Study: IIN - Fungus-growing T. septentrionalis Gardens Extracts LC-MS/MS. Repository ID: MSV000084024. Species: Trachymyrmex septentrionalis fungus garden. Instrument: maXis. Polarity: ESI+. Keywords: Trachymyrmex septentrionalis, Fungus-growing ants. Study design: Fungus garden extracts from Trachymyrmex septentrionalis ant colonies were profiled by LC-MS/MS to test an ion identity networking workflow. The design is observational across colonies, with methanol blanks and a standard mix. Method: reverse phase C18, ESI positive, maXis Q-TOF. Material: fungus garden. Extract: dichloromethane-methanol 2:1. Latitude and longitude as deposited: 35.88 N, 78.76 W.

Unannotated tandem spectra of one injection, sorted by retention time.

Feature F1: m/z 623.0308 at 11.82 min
{"msms": [[121.0398, 12], [248.9956, 12], [252.2086, 10], [331.9464, 23], [363.3367, 11], [393.9786, 12], [413.9702, 12], [413.9936, 13], [415.9808, 15], [456.9922, 14], [475.9958, 12], [477.9934, 24], [537.9657, 13], [540.0118, 72], [541.0072, 16], [558.0256, 17], [579.4413, 10], [580.9930, 11], [581.4651, 18], [583.4874, 10], [620.6205, 14], [623.0260, 100]]}

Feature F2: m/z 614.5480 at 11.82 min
{"msms": [[109.0981, 23], [144.9355, 17], [170.9680, 25], [254.1591, 17], [263.9098, 13], [273.1734, 14], [282.2842, 12], [310.3076, 77], [310.3429, 26], [311.3142, 47], [329.2523, 20], [332.2921, 100], [333.2996, 34], [362.3435, 24], [371.9751, 12], [530.3940, 15], [536.3632, 20], [546.9981, 14], [611.1600, 12], [612.3976, 18], [612.5458, 30], [614.5472, 80]]}

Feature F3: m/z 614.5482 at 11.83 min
{"msms": [[100.1112, 12], [123.0822, 9], [128.1074, 8], [220.1771, 13], [248.1519, 10], [310.3077, 100], [311.3117, 36], [313.3109, 10], [327.2164, 14], [328.2251, 18], [329.2460, 23], [331.2516, 10], [332.2945, 77], [333.2992, 18], [358.3063, 10], [362.3538, 11], [439.1566, 10], [532.4357, 11], [545.4062, 8], [571.4943, 10], [573.4996, 10], [614.5443, 76]]}

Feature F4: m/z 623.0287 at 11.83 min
{"msms": [[122.1023, 10], [243.9083, 11], [250.9780, 9], [274.9366, 11], [329.9545, 13], [393.9759, 17], [414.9373, 9], [415.9591, 11], [455.9921, 26], [457.9886, 11], [475.9935, 28], [477.9912, 22], [540.0057, 73], [558.0159, 19], [581.4272, 12], [582.4772, 23], [591.2346, 9], [619.4800, 10], [620.5571, 14], [621.3847, 14], [621.4928, 9], [623.0345, 100]]}

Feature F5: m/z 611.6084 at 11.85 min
{"msms": [[133.0893, 7], [145.0098, 6], [184.1669, 5], [195.1230, 6], [256.2353, 5], [282.2760, 5], [283.2704, 5], [308.3000, 5], [310.3110, 100], [311.2298, 4], [311.3126, 19], [327.2310, 21], [328.2289, 16], [332.2883, 34], [333.2946, 5], [390.3336, 5], [568.4623, 10], [570.5119, 6], [573.4794, 5], [577.8205, 5], [609.3713, 12], [609.5402, 16]]}

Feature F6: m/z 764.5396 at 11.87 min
{"msms": [[211.1292, 13], [328.0902, 11], [329.2691, 10], [357.0885, 12], [418.9860, 10], [453.2150, 16], [455.2207, 11], [527.0709, 14], [539.9353, 11], [579.3593, 44], [580.3583, 11], [699.5732, 10], [705.4970, 88], [706.4924, 29], [707.5060, 12], [725.4622, 15], [727.4813, 100], [728.4921, 16], [745.4244, 11], [746.3727, 10], [761.5138, 11], [761.5902, 10]]}

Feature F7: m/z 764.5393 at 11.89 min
{"msms": [[195.0055, 16], [198.9775, 16], [203.1922, 10], [299.2640, 10], [362.3481, 12], [415.1894, 12], [439.1916, 11], [453.2243, 11], [460.3293, 11], [475.2400, 11], [510.4876, 9], [579.3564, 12], [580.3624, 23], [581.3621, 11], [638.9889, 9], [698.5508, 9], [705.4924, 29], [705.7959, 14], [706.5012, 42], [725.4654, 9], [727.4844, 100], [761.5688, 12]]}

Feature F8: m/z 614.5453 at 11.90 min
{"msms": [[119.9559, 7], [156.1446, 6], [167.9927, 8], [257.2506, 6], [282.2803, 29], [283.2762, 5], [288.1221, 6], [292.2640, 6], [310.3112, 100], [310.3456, 8], [311.3141, 31], [327.2220, 7], [332.2924, 88], [333.2930, 33], [334.2864, 7], [430.3075, 5], [460.4076, 8], [479.0128, 8], [532.4708, 6], [567.3539, 7], [612.5508, 6], [614.5394, 95]]}

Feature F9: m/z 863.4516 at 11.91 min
{"msms": [[99.1108, 17], [161.1257, 14], [176.0720, 11], [503.3683, 11], [589.5395, 16], [599.4777, 15], [654.9396, 10], [682.2873, 12], [712.4129, 12], [726.4058, 19], [727.3479, 12], [727.4897, 100], [728.4841, 78], [729.4885, 23], [770.3558, 14], [778.0308, 13], [792.4884, 11], [821.0146, 10], [845.6952, 12], [846.4758, 11], [859.1445, 11], [861.6459, 13]]}

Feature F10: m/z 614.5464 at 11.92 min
{"msms": [[95.0751, 6], [97.1100, 7], [117.9592, 5], [123.1233, 5], [159.1327, 7], [179.0674, 4], [282.2777, 14], [283.2715, 5], [310.3069, 71], [311.3180, 19], [326.9426, 5], [327.2227, 8], [328.2375, 6], [329.2466, 6], [332.2937, 53], [333.3025, 17], [509.3794, 5], [575.4387, 5], [611.2000, 6], [611.5393, 9], [612.3540, 5], [614.5457, 100]]}

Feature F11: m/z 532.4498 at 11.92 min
{"msms": [[124.9636, 9], [171.1164, 13], [249.2585, 7], [289.2805, 13], [307.1856, 7], [308.2005, 7], [315.3122, 4], [329.3207, 7], [332.6632, 4], [341.3502, 9], [391.7800, 9], [423.3552, 10], [425.9055, 4], [453.3632, 8], [453.4928, 8], [484.5392, 10], [507.4536, 6], [516.2098, 6], [529.4291, 7], [529.4814, 10], [530.4648, 9], [532.4501, 100]]}

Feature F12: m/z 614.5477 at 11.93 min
{"msms": [[100.0768, 4], [105.0752, 5], [125.0953, 4], [184.0944, 4], [226.2229, 4], [282.2834, 7], [283.2845, 3], [310.3114, 49], [311.3180, 35], [315.1924, 4], [327.2275, 9], [328.2274, 6], [329.2359, 4], [332.2936, 100], [333.2994, 18], [362.3253, 4], [510.0038, 4], [536.2355, 4], [611.5234, 6], [612.3844, 6], [612.4921, 4], [614.5500, 68]]}

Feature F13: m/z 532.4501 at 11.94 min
{"msms": [[104.1046, 8], [158.9774, 11], [161.1368, 7], [167.9917, 12], [183.0440, 11], [191.1256, 10], [203.0750, 3], [216.9870, 10], [281.2086, 5], [298.2715, 7], [299.0121, 9], [303.3155, 8], [331.0275, 6], [337.0655, 8], [352.1917, 4], [391.1898, 4], [429.1682, 8], [515.4290, 8], [529.4470, 15], [530.4756, 16], [532.4554, 100]]}

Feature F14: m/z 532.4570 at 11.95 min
{"msms": [[135.1153, 15], [151.0357, 21], [270.2224, 8], [291.8119, 8], [302.9874, 10], [318.8184, 10], [363.7884, 6], [369.3204, 17], [409.8548, 14], [443.4546, 9], [445.2707, 19], [499.4494, 7], [528.5665, 13], [530.4073, 7], [530.4464, 15], [530.4821, 23], [532.4560, 100]]}

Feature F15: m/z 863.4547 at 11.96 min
{"msms": [[160.0985, 11], [289.1227, 12], [420.3042, 8], [424.2704, 8], [557.4901, 5], [579.3753, 7], [614.5343, 9], [700.9495, 7], [727.3903, 9], [727.4851, 100], [728.4838, 82], [729.4960, 10], [751.4526, 7], [754.9166, 7], [783.0077, 7], [787.5710, 9], [795.1047, 7], [799.6292, 7], [825.0132, 6], [842.4380, 12], [860.4696, 9], [861.2444, 11]]}

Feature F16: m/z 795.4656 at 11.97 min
{"msms": [[166.9941, 30], [194.9886, 18], [198.9711, 12], [206.9931, 12], [217.1327, 23], [248.9582, 14], [260.0343, 13], [306.0984, 22], [384.1393, 14], [398.2132, 13], [406.3546, 14], [551.4867, 15], [643.3610, 14], [726.4636, 21], [727.4892, 100], [727.6986, 15], [728.4858, 32], [728.5586, 20], [729.5062, 25], [729.7440, 13], [763.4399, 25], [793.4912, 31]]}

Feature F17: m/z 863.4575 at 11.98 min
{"msms": [[312.0622, 5], [363.3346, 5], [402.9308, 5], [451.4287, 5], [452.3151, 6], [465.1192, 5], [486.9501, 5], [536.3293, 5], [612.3115, 5], [657.4634, 5], [710.5217, 6], [725.4323, 7], [727.0482, 8], [727.4811, 100], [728.4821, 48], [729.4661, 18], [799.0136, 7], [841.8975, 12], [859.8249, 6], [860.1783, 4], [861.5322, 6], [861.6526, 8]]}

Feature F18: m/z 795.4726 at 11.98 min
{"msms": [[157.0991, 9], [165.1162, 7], [182.1894, 9], [187.0287, 9], [190.9726, 8], [195.0006, 8], [207.0155, 11], [216.9760, 7], [242.0220, 8], [242.1809, 10], [248.1704, 7], [383.1353, 8], [604.5497, 10], [611.5313, 9], [619.4071, 8], [660.9415, 10], [694.3804, 8], [725.4291, 10], [727.4809, 100], [728.4846, 40], [729.4915, 16], [793.4828, 19]]}

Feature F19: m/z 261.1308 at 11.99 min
{"msms": [[114.9564, 6], [130.0665, 5], [170.0927, 10], [172.1200, 6], [174.8635, 10], [184.0852, 4], [188.0905, 4], [192.8789, 9], [199.1495, 7], [203.0887, 8], [220.8690, 6], [229.1056, 6], [230.8765, 10], [259.2865, 6], [261.1311, 100]]}

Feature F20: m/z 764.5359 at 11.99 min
{"msms": [[115.9644, 6], [137.0604, 4], [175.1352, 5], [216.9805, 6], [269.1894, 4], [302.2172, 4], [328.0729, 4], [409.7784, 6], [453.2105, 7], [454.2268, 9], [467.3882, 5], [565.3536, 4], [579.3600, 29], [580.3762, 17], [581.3719, 6], [705.4952, 40], [706.4888, 36], [707.5140, 6], [727.4784, 100], [728.4853, 10], [761.7770, 7], [762.5104, 4]]}

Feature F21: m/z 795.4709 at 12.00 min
{"msms": [[125.0901, 7], [137.0640, 6], [154.1540, 7], [176.9886, 9], [195.0043, 10], [198.9776, 9], [205.1947, 7], [221.1445, 7], [242.0233, 7], [305.2130, 6], [550.3897, 7], [571.4353, 6], [708.5253, 7], [713.0308, 8], [726.4360, 8], [727.4745, 100], [728.4699, 27], [729.4781, 6], [747.5600, 6], [762.4102, 6], [792.5825, 6], [793.4944, 21]]}

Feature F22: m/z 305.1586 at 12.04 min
{"msms": [[166.1225, 14], [303.1451, 5], [305.1568, 100]]}

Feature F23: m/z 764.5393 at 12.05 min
{"msms": [[111.1167, 6], [127.1461, 5], [195.0014, 12], [198.9841, 12], [219.1721, 5], [327.0809, 12], [328.1814, 4], [329.0738, 4], [453.2233, 17], [454.1624, 5], [454.2282, 15], [525.0346, 5], [557.0106, 5], [579.3601, 48], [579.5280, 5], [580.3641, 22], [581.3857, 6], [705.5002, 95], [706.5060, 44], [707.5074, 21], [727.4845, 100], [728.4901, 8]]}

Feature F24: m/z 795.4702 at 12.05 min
{"msms": [[95.0723, 11], [281.0023, 10], [347.1386, 8], [431.1614, 10], [483.2933, 10], [507.2734, 8], [507.3106, 12], [525.0636, 8], [601.6110, 9], [605.3957, 9], [619.3743, 8], [709.4689, 7], [727.4767, 100], [728.4927, 50], [729.4830, 34], [733.4579, 7], [736.4478, 12], [764.4484, 8], [769.0194, 8], [793.4731, 15], [793.5272, 14], [793.5885, 13]]}

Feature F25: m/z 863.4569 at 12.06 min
{"msms": [[156.9484, 12], [211.1467, 8], [344.0296, 7], [359.2088, 6], [378.2034, 7], [386.9939, 6], [401.3160, 6], [429.0856, 9], [727.4821, 100], [727.5505, 11], [727.7504, 6], [728.1190, 9], [728.4825, 90], [728.6375, 6], [729.4971, 26], [736.4713, 6], [739.4454, 13], [739.9852, 8], [751.4326, 10], [829.6183, 7], [843.0730, 8], [861.6284, 6]]}

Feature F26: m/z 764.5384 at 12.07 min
{"msms": [[122.0938, 4], [198.9790, 9], [204.0781, 4], [216.9832, 6], [315.2345, 4], [327.0792, 11], [431.2726, 4], [453.2136, 19], [454.2231, 5], [455.2284, 8], [579.3567, 44], [580.3497, 9], [581.3591, 6], [593.3715, 4], [705.4973, 100], [706.4897, 32], [707.5122, 11], [707.5502, 7], [719.5322, 4], [726.4580, 4], [727.4813, 74], [728.4780, 8]]}

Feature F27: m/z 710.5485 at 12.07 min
{"msms": [[99.0768, 18], [164.0130, 14], [197.1943, 13], [278.2842, 12], [362.3579, 10], [406.3067, 32], [454.1997, 15], [455.2373, 13], [456.2246, 10], [498.3067, 13], [573.4921, 16], [580.3671, 18], [582.3542, 14], [592.4580, 10], [612.5009, 10], [630.4264, 13], [670.4845, 15], [707.4557, 17], [707.5060, 16], [708.5278, 19], [708.6505, 10], [710.5443, 100]]}

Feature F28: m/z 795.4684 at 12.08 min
{"msms": [[134.1055, 9], [195.0037, 30], [198.9660, 10], [233.1834, 11], [255.1500, 10], [283.0473, 14], [327.0912, 10], [582.8490, 13], [605.5740, 9], [699.8389, 10], [704.4720, 13], [725.4479, 17], [727.4888, 100], [728.4869, 58], [732.4108, 10], [733.9662, 9], [751.4689, 11], [762.3975, 9], [792.6899, 17], [793.4801, 34], [793.5164, 23], [793.7358, 10]]}

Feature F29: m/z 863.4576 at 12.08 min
{"msms": [[158.1508, 9], [158.9636, 7], [174.0818, 9], [198.9769, 8], [231.1194, 7], [291.1221, 10], [376.1310, 7], [389.3362, 9], [467.0877, 8], [509.7433, 9], [521.7920, 8], [551.4880, 8], [725.4208, 9], [726.6361, 7], [727.4926, 100], [728.4947, 55], [728.8821, 9], [729.4899, 28], [749.4949, 8], [755.6204, 10], [795.5140, 9], [860.5817, 8]]}

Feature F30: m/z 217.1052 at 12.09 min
{"msms": [[123.1088, 5], [162.1073, 11], [173.1188, 5], [175.1139, 8], [177.1146, 7], [177.1394, 10], [187.1247, 8], [217.1058, 100]]}

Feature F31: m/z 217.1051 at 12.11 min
{"msms": [[106.0696, 9], [135.9298, 9], [148.0893, 8], [160.1114, 9], [161.0941, 6], [161.1866, 4], [174.1017, 6], [174.1287, 8], [177.1851, 10], [215.0974, 8], [215.1258, 8], [215.1451, 8], [217.1055, 100]]}

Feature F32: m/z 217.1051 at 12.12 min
{"msms": [[107.0591, 13], [107.0947, 9], [133.9323, 11], [151.9431, 9], [165.1320, 9], [175.1134, 12], [176.1449, 8], [191.0844, 5], [215.1597, 10], [217.1056, 100]]}

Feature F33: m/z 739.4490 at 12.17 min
{"msms": [[149.1365, 11], [152.1438, 9], [164.0079, 24], [195.0008, 31], [198.9782, 41], [301.2100, 13], [315.2165, 10], [395.1090, 10], [419.2168, 12], [429.2202, 12], [497.2307, 9], [519.2847, 9], [538.5054, 9], [547.4654, 10], [549.4940, 9], [569.4492, 9], [599.6625, 11], [681.4019, 9], [699.4774, 12], [736.4933, 30], [737.4885, 38], [739.4520, 100]]}

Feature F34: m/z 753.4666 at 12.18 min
{"msms": [[162.9798, 9], [165.0108, 9], [185.0794, 10], [195.0030, 9], [198.9752, 100], [216.9502, 9], [216.9858, 21], [240.2385, 9], [374.2216, 8], [397.3729, 9], [410.2382, 8], [462.2276, 9], [483.1960, 9], [497.2197, 10], [537.4805, 18], [580.3952, 8], [589.4854, 11], [684.4411, 9], [705.4825, 16], [706.4882, 14], [751.4493, 34], [753.4615, 67]]}

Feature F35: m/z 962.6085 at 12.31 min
{"msms": [[135.1218, 61], [240.0870, 65], [369.1176, 51], [370.6580, 63], [388.1483, 65], [487.1960, 49], [487.2390, 54], [672.4190, 69], [711.4261, 51], [749.5465, 46], [786.4257, 49], [811.9763, 49], [812.5088, 100], [817.9750, 75], [819.7764, 67], [870.0303, 48], [889.0811, 54], [897.6299, 54], [919.4078, 50], [925.3774, 48], [955.1039, 72], [960.4585, 64]]}

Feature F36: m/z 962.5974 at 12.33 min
{"msms": [[117.0740, 11], [142.0278, 7], [238.1221, 9], [302.2091, 7], [360.1201, 8], [388.1674, 15], [389.1991, 11], [466.7081, 8], [487.2193, 11], [543.4033, 9], [600.2226, 7], [600.3134, 10], [601.3032, 7], [671.3332, 12], [705.5851, 9], [748.5198, 9], [797.5823, 7], [909.6132, 8], [911.5485, 7], [919.8079, 8], [921.9637, 7], [962.6011, 100]]}

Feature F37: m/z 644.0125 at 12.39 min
{"msms": [[103.0600, 12], [215.1338, 13], [248.8644, 11], [268.8752, 12], [276.0842, 13], [284.2165, 13], [305.9259, 15], [336.8004, 9], [340.2713, 12], [384.3042, 9], [392.7897, 12], [440.2975, 9], [443.2296, 9], [496.6728, 11], [512.7472, 12], [517.7967, 13], [520.6677, 9], [534.2092, 9], [547.3638, 11], [562.9789, 13], [624.2325, 10], [644.0089, 100]]}

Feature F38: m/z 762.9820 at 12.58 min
{"msms": [[144.0761, 8], [246.8574, 7], [301.0091, 8], [351.8226, 7], [447.9044, 8], [455.9837, 10], [477.9897, 11], [502.0177, 11], [540.0028, 16], [564.0596, 9], [601.0696, 9], [602.0183, 30], [603.0284, 12], [622.0412, 10], [675.9679, 7], [677.9665, 100], [678.9456, 12], [695.9758, 41], [705.9915, 9], [721.9584, 49], [722.9639, 9], [739.9686, 25]]}

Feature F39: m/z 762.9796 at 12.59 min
{"msms": [[230.8889, 11], [266.9186, 9], [442.2820, 8], [461.9718, 7], [475.9947, 13], [540.0059, 31], [541.0176, 7], [584.0344, 8], [602.0237, 41], [677.9644, 100], [678.9827, 15], [688.9248, 7], [694.9788, 9], [695.9742, 22], [695.9977, 21], [705.9845, 8], [719.9640, 7], [720.9432, 7], [721.9553, 63], [722.9554, 9], [739.9671, 27], [740.9684, 9]]}

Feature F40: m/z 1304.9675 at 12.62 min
{"msms": [[97.1045, 4], [246.8641, 5], [246.9093, 4], [303.9210, 4], [382.7637, 5], [442.9745, 4], [654.6555, 4], [683.9445, 16], [701.9606, 100], [702.9609, 17], [703.9651, 46], [704.9751, 6], [705.9818, 4], [711.9614, 26], [713.9421, 12], [721.9500, 5], [722.9618, 4], [734.9950, 6], [814.6027, 4], [885.8958, 4], [893.6231, 5], [1304.9701, 24]]}

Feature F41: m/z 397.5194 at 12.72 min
{"msms": [[115.9581, 100], [131.9783, 16], [133.9705, 33], [220.8634, 13], [227.9236, 12], [228.9163, 13], [241.9403, 12], [247.9300, 16], [248.9218, 13], [249.9326, 10], [269.9362, 15], [270.9190, 11], [277.9686, 12], [289.9429, 11], [298.9704, 18], [311.9547, 12], [328.9741, 10], [333.9427, 12], [336.9523, 10], [351.9625, 14], [353.9554, 14], [355.9503, 14]]}

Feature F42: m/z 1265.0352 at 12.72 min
{"msms": [[140.0816, 12], [201.9934, 7], [376.8156, 6], [378.8664, 7], [413.2627, 8], [415.1427, 7], [622.0215, 29], [625.7384, 6], [644.0130, 100], [644.9854, 19], [645.0306, 11], [696.9836, 9], [721.9645, 14], [753.3961, 6], [771.0296, 6], [773.9545, 8], [797.6690, 7], [849.9272, 10], [851.9248, 7], [913.9675, 8], [927.9293, 9], [1075.5442, 5]]}

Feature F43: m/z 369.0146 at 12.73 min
{"msms": [[176.9691, 88], [182.8268, 71], [190.8365, 78], [220.9879, 67], [229.9276, 95], [254.9196, 64], [257.2567, 65], [258.8484, 63], [267.0315, 81], [270.1374, 73], [274.9001, 75], [277.9017, 85], [285.1978, 86], [290.9831, 90], [297.9860, 77], [298.9012, 68], [299.1943, 65], [306.0378, 69], [309.1588, 80], [325.7409, 96], [340.0769, 100], [347.9357, 85]]}

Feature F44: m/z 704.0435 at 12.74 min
{"msms": [[315.9515, 10], [322.8207, 11], [350.8164, 9], [416.7510, 18], [424.7933, 8], [453.9139, 8], [497.7593, 9], [537.0543, 6], [542.5972, 11], [548.7832, 6], [583.6445, 6], [601.9638, 7], [602.0139, 6], [602.9979, 7], [615.8999, 8], [622.0334, 14], [644.0133, 100], [661.7037, 6], [664.9578, 9], [666.0051, 13], [682.7309, 7], [697.9887, 9]]}

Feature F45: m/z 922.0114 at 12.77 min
{"msms": [[159.9713, 17], [222.9998, 12], [278.8480, 15], [301.1417, 53], [360.8469, 13], [373.0817, 11], [394.8285, 12], [434.6616, 12], [485.4024, 12], [602.0195, 14], [644.0013, 18], [677.9975, 14], [693.5834, 19], [705.9780, 16], [711.9294, 24], [713.2652, 15], [739.9473, 18], [756.1983, 15], [762.4741, 18], [834.5286, 13], [861.6182, 12], [922.0112, 100]]}

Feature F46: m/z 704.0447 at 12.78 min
{"msms": [[267.1151, 12], [278.8265, 9], [356.1724, 11], [397.7583, 9], [398.9147, 7], [406.8370, 14], [450.6995, 10], [497.9947, 7], [505.2761, 7], [541.9666, 13], [586.7334, 7], [600.0762, 9], [602.0361, 28], [602.7336, 10], [621.9437, 12], [622.0277, 13], [624.0521, 7], [633.5547, 7], [644.0119, 100], [645.0342, 15], [645.6702, 10], [646.0170, 7]]}

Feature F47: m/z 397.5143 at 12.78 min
{"msms": [[115.9596, 100], [133.9699, 18], [133.9908, 11], [147.0099, 9], [151.9838, 13], [195.0466, 8], [220.8708, 10], [229.9179, 9], [286.9677, 20], [295.9790, 10], [297.9622, 8], [302.3476, 9], [307.9831, 17], [308.9793, 10], [318.9920, 11], [328.9812, 9], [336.9886, 9], [337.1676, 9], [347.9859, 16], [375.1609, 15], [375.9587, 9], [391.2261, 8]]}

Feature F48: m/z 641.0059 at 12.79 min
{"msms": [[194.9763, 13], [312.1696, 22], [312.7625, 11], [312.9255, 8], [329.1294, 11], [338.9891, 14], [352.8514, 13], [412.2736, 20], [478.0928, 15], [514.7999, 14], [520.0129, 22], [538.0200, 12], [539.9944, 12], [548.6572, 13], [565.4363, 16], [601.9505, 11], [602.0201, 100], [602.8004, 8], [603.1157, 14], [606.1525, 11], [606.8957, 12], [641.0028, 25]]}

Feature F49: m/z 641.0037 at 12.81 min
{"msms": [[118.9926, 14], [255.1202, 20], [337.1374, 12], [376.8584, 20], [414.8219, 21], [429.7128, 17], [431.0507, 20], [446.8530, 19], [456.0011, 18], [475.9748, 20], [479.9213, 20], [509.9339, 17], [516.9507, 16], [517.9799, 24], [528.2007, 25], [548.6683, 15], [560.8038, 16], [582.0263, 32], [602.0200, 100], [602.1075, 15], [603.0256, 23], [622.0291, 23]]}

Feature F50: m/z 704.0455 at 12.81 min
{"msms": [[202.8968, 7], [304.8633, 10], [311.9417, 9], [369.8111, 9], [394.0161, 15], [435.7976, 9], [460.8246, 7], [463.1565, 7], [475.7452, 9], [501.1725, 9], [528.1754, 9], [546.6445, 12], [582.6506, 8], [602.0211, 11], [622.0308, 22], [641.5145, 10], [644.0067, 100], [644.9985, 14], [645.0330, 12], [646.0134, 11], [656.9592, 7], [657.9781, 10]]}

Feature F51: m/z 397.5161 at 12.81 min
{"msms": [[115.9615, 100], [127.9947, 18], [131.9737, 30], [133.9717, 88], [145.0521, 18], [167.9396, 15], [174.8714, 19], [177.9799, 33], [184.9680, 15], [205.9562, 15], [245.0960, 23], [277.9679, 41], [289.0346, 15], [295.9773, 22], [307.9807, 40], [313.2005, 20], [326.9934, 20], [328.9851, 17], [336.9895, 19], [337.9826, 21], [338.9872, 16], [347.9808, 22]]}

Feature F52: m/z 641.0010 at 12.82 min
{"msms": [[183.9621, 40], [331.8936, 28], [337.1015, 31], [359.2625, 39], [398.9378, 28], [415.9562, 42], [427.1354, 32], [445.0545, 38], [455.9810, 27], [458.7791, 30], [463.0730, 36], [473.1598, 35], [476.9645, 32], [498.7423, 26], [519.8560, 33], [532.7265, 37], [558.0265, 46], [598.6430, 35], [602.0080, 78], [602.0473, 100], [603.0470, 53], [620.1330, 33]]}

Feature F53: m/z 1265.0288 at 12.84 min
{"msms": [[132.9854, 7], [174.9027, 7], [442.7682, 4], [585.7396, 4], [596.7124, 5], [622.0227, 11], [624.0578, 4], [637.5475, 4], [643.8451, 4], [643.9147, 5], [644.0089, 100], [645.0143, 17], [645.9971, 4], [705.9966, 4], [808.5273, 4], [845.6031, 4], [888.3731, 8], [1011.9846, 5], [1155.4623, 4], [1170.8076, 5], [1174.6855, 5], [1179.3739, 4]]}

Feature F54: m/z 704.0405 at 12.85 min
{"msms": [[197.0096, 12], [321.0876, 7], [324.8251, 11], [540.0151, 7], [582.0027, 6], [590.1771, 12], [599.5314, 5], [601.6882, 7], [602.0078, 8], [607.5583, 9], [622.0273, 15], [644.0089, 100], [645.0194, 27], [646.0146, 4], [648.6166, 6], [662.6669, 9], [685.9775, 8]]}

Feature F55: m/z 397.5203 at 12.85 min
{"msms": [[113.9637, 9], [115.9591, 100], [133.9711, 16], [138.9571, 7], [172.9057, 7], [206.9648, 10], [243.9393, 8], [295.9830, 8], [298.9767, 17], [307.9762, 24], [308.9817, 10], [309.9443, 9], [316.9784, 21], [318.9796, 12], [328.0009, 13], [328.9780, 11], [336.9215, 8], [338.9808, 10], [346.9875, 7], [348.0049, 9], [373.9633, 9], [393.9775, 12]]}

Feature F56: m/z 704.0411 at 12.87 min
{"msms": [[257.0068, 11], [341.2502, 11], [347.3913, 14], [369.8350, 12], [377.8561, 8], [378.8087, 9], [394.8120, 8], [406.7681, 8], [489.7557, 18], [539.6289, 11], [542.6818, 11], [564.7410, 8], [600.6498, 8], [602.0267, 18], [619.9403, 10], [622.0110, 12], [644.0135, 100], [645.0020, 9], [648.6257, 7], [656.9193, 7], [661.9338, 11], [682.9768, 10]]}

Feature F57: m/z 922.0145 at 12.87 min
{"msms": [[301.1379, 52], [302.1307, 11], [303.1300, 9], [385.9775, 16], [478.6641, 10], [528.7897, 8], [544.0274, 7], [608.6356, 9], [644.0181, 28], [691.9017, 14], [691.9434, 12], [695.9592, 8], [705.9670, 11], [706.9932, 8], [713.9482, 7], [729.8782, 7], [729.9352, 10], [731.9099, 7], [731.9343, 10], [790.9717, 9], [853.8198, 8], [922.0106, 100]]}

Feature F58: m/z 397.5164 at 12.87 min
{"msms": [[113.9656, 24], [115.9617, 100], [133.9709, 86], [157.9697, 25], [228.9751, 27], [265.9351, 29], [277.9697, 43], [287.9632, 33], [290.0402, 27], [297.9785, 23], [298.9666, 36], [316.9959, 43], [317.9799, 32], [325.9873, 26], [333.9429, 27], [338.9847, 60], [339.2156, 24], [349.9990, 32], [355.2735, 25], [356.0027, 30], [358.9083, 30], [393.9785, 29]]}

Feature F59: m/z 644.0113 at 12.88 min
{"msms": [[229.9970, 8], [311.9526, 9], [337.8403, 9], [369.2022, 7], [370.7044, 9], [370.9505, 9], [379.0229, 6], [393.9512, 7], [410.0633, 7], [498.8843, 8], [499.7614, 9], [515.7126, 7], [518.0007, 10], [518.0298, 10], [525.6743, 7], [526.7062, 8], [602.0119, 34], [603.0319, 9], [619.9534, 15], [621.5718, 9], [622.0238, 21], [644.0164, 100]]}

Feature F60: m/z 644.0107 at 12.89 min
{"msms": [[123.9944, 10], [191.9624, 10], [223.0283, 11], [224.9347, 11], [237.9296, 10], [245.9178, 11], [259.8897, 10], [264.8981, 9], [310.9920, 11], [357.2223, 12], [392.7947, 10], [432.9746, 12], [486.7392, 10], [541.0205, 9], [542.0110, 9], [562.0153, 14], [602.0201, 39], [602.0851, 12], [603.0342, 22], [622.0969, 14], [640.0096, 9], [644.0193, 100]]}
